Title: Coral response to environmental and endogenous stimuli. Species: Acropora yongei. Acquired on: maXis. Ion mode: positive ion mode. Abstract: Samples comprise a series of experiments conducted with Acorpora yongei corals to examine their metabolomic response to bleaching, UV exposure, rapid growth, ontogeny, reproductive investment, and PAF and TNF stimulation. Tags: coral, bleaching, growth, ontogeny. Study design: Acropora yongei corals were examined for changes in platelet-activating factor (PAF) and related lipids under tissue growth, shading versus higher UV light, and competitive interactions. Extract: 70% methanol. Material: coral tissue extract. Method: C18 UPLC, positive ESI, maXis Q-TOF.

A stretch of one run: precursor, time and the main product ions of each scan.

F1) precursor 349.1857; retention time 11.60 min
- S, above 40% of base peak: 111.1047,131.0733,150.1622,151.1700,173.1419,193.1191,243.1954,274.3108,275.1752,294.1628,301.2439
- M, 10-40%: 288.0232,347.2549

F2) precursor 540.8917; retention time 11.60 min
- S, above 40% of base peak: 200.9946
- M, 10-40%: 135.0295,173.1183,227.0062,252.9221,269.0161,271.0356,271.1127,274.1196,339.1835,340.3024,361.2574,365.2595,418.9669

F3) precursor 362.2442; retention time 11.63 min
- S, above 40% of base peak: 158.9996,160.0036,226.9983,230.1130
- M, 10-40%: 90.9998,119.1120,123.1027,167.9552,179.1841,193.1687,232.1051,240.1229,319.2266,346.2512

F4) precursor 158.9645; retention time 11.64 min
- S, above 40% of base peak: 146.1172
- M, 10-40%: 91.0719,104.0742,117.0765,118.0918,132.1014,145.1086,145.1293
- W, below 10%: 145.0477,146.1934

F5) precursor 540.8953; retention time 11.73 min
- S, above 40% of base peak: 200.9988
- M, 10-40%: 130.0149,133.0144,135.0338,172.1305,209.1540,223.1395,227.0094,307.3012,371.2440,405.9753,422.4574,513.4517,525.9521

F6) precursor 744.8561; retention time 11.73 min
- S, above 40% of base peak: 200.9976,337.0045
- M, 10-40%: 135.0292,159.0009,227.0020,271.0370,272.0570,295.0034,363.0029,380.0121,386.0695,397.3552,405.0043,741.7950

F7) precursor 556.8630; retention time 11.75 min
- S, above 40% of base peak: 159.0008,200.9967,216.9728
- M, 10-40%: 135.0291,198.9925,215.0321,217.0482,218.9761,219.1406,227.0052,253.1611,283.1782,287.2589,359.2580

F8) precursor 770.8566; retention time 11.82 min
- S, above 40% of base peak: 226.9503,362.9248
- M, 10-40%: 90.9762,200.9526,210.9711,225.1161,294.9412,298.9763,326.8979,403.0266,403.2024,404.9026,413.8942,430.9147

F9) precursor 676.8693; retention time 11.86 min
- S, above 40% of base peak: 200.9492
- M, 10-40%: 201.9553,213.0070,226.9500,268.8427,268.9413,270.9672,278.2728,336.9228,337.9250,338.9660,378.9094,446.8907,454.2664

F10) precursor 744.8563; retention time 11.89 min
- S, above 40% of base peak: 226.9468,336.9221,404.9074,472.9001
- M, 10-40%: 200.9491,227.9483,249.1772,268.9566,383.1589,431.9283,540.8788,587.5338,685.4062,733.5204

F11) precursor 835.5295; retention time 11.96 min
- S, above 40% of base peak: 173.0771
- M, 10-40%: 226.9496,430.9072
- W, below 10%: 134.9993,171.0624,172.0925,175.1243,294.9422,362.9257,363.9168,458.8294,494.8848,566.8895,685.4410

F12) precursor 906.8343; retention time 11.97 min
- S, above 40% of base peak: 226.9488,294.9341,362.9264,430.9078,566.8915
- M, 10-40%: 173.0829,244.2170,245.1812,249.1539,336.9320,498.8976,546.8096,566.7998,701.3993

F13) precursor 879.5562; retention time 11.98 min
- S, above 40% of base peak: 217.1024
- M, 10-40%: 226.9493,336.9280
- W, below 10%: 158.9654,214.1048,215.0823,218.1082,243.9373,294.9373,362.9267,404.9081,472.8963,685.4197,685.4621

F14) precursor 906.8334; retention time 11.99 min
- S, above 40% of base peak: 226.9498,362.9232,430.9106,498.8969
- M, 10-40%: 162.9895,176.0332,227.9518,240.1918,243.0739,249.1540,363.9294,566.8753,586.8647,612.8427

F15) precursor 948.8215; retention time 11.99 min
- S, above 40% of base peak: 226.9514
- M, 10-40%: 158.9607,216.9195,300.9742,338.9554,369.6925,404.9145,430.9082,474.9393,498.8924,608.8675,615.8467,685.4494,745.8245

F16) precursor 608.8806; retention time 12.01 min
- S, above 40% of base peak: 200.9509
- M, 10-40%: 129.9897,134.9979,158.9608,159.9675,197.9754,244.9798,270.9770,292.2177,378.9565,407.1548,472.3649,607.3696
- W, below 10%: 338.9299

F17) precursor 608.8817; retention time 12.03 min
- S, above 40% of base peak: 200.9489
- M, 10-40%: 129.9852,135.0072,158.9623,166.0887,201.9491,226.9505,265.9567,270.9763,284.2711,329.1857,329.2363,336.9164,537.2658

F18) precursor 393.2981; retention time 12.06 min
- S, above 40% of base peak: 149.0234,192.1278,200.9380,217.0963,257.1129,277.1260,279.1606,303.1503,319.2244,347.9772,350.1524,377.1228,391.2115
- M, 10-40%: 196.1262

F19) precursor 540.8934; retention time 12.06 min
- S, above 40% of base peak: 200.9505
- M, 10-40%: 107.9607,135.0023,150.1236,151.1225,158.9605,173.0833,182.0918,202.9913,226.9515,267.9631,294.9288,479.2634,538.5955

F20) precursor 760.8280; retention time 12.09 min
- S, above 40% of base peak: 216.9214,226.9500,421.9002
- M, 10-40%: 158.9637,197.9785,200.9544,218.9162,336.9202,352.8988,354.8947,362.9270,420.8824,430.8581,557.8630

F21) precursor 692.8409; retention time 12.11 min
- S, above 40% of base peak: 226.9488,420.8844
- M, 10-40%: 200.9523,211.1646,216.9206,265.9636,352.8965,354.8910,362.9269,422.9105,430.9049,488.8732,489.8881,682.8200

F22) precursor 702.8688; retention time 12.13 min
- S, above 40% of base peak: 226.9488
- M, 10-40%: 158.9637,294.9382,362.9260,430.9085
- W, below 10%: 132.9703,207.1296,218.9097,224.1287,304.1183,333.2683,393.2909,634.8994,699.5723

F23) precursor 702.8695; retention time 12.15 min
- S, above 40% of base peak: 226.9512
- M, 10-40%: 158.9621,294.9400,362.9244,430.9122
- W, below 10%: 90.9781,203.0655,207.1039,227.9605,349.3083,455.2319,574.8282,640.8307,657.4310

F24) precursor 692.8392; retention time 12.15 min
- S, above 40% of base peak: 216.9236,226.9487
- M, 10-40%: 236.9242,270.9682,285.9203,294.9386,336.9239,352.8875,353.9046,354.9072,362.9271,385.3810,554.7893,559.5338

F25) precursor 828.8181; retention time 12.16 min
- S, above 40% of base peak: 226.9504,352.9038,362.9240,430.9059
- M, 10-40%: 135.0993,216.9199,217.9304,270.9765,354.8890,420.8874,420.9770,488.8846,559.5131,684.8424

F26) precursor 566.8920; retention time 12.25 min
- S, above 40% of base peak: 158.9632,226.9503
- M, 10-40%: 227.9636,294.9300
- W, below 10%: 160.9741,171.0946,217.1000,227.9459,228.9486,235.1329,267.8859,296.1033,365.0750,563.3118

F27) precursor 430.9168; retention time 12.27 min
- S, above 40% of base peak: 90.9764,158.9623,226.9539
- M, 10-40%: 129.9926,159.9658,178.1236,209.0881,265.9839,294.9460,313.1919,315.1956,415.2400,429.2871,429.3159

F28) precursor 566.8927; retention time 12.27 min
- S, above 40% of base peak: 158.9620,226.9510
- M, 10-40%: 90.9764,160.9717,226.9827,227.9575,228.9577,294.9325,295.9425,368.8914,533.3544
- W, below 10%: 161.0222,276.1275,394.3012

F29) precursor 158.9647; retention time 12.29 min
- S, above 40% of base peak: 146.0826
- M, 10-40%: 117.0554,118.0610,119.0730,131.0590,143.0741,145.0766,157.0843
- W, below 10%: 146.1349

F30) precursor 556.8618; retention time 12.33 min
- S, above 40% of base peak: 200.9534,216.9221,226.9513
- M, 10-40%: 107.9633,128.9510,135.0025,148.9366,158.9626,218.9182,219.0193,294.9404,311.2861,352.8964,554.3472
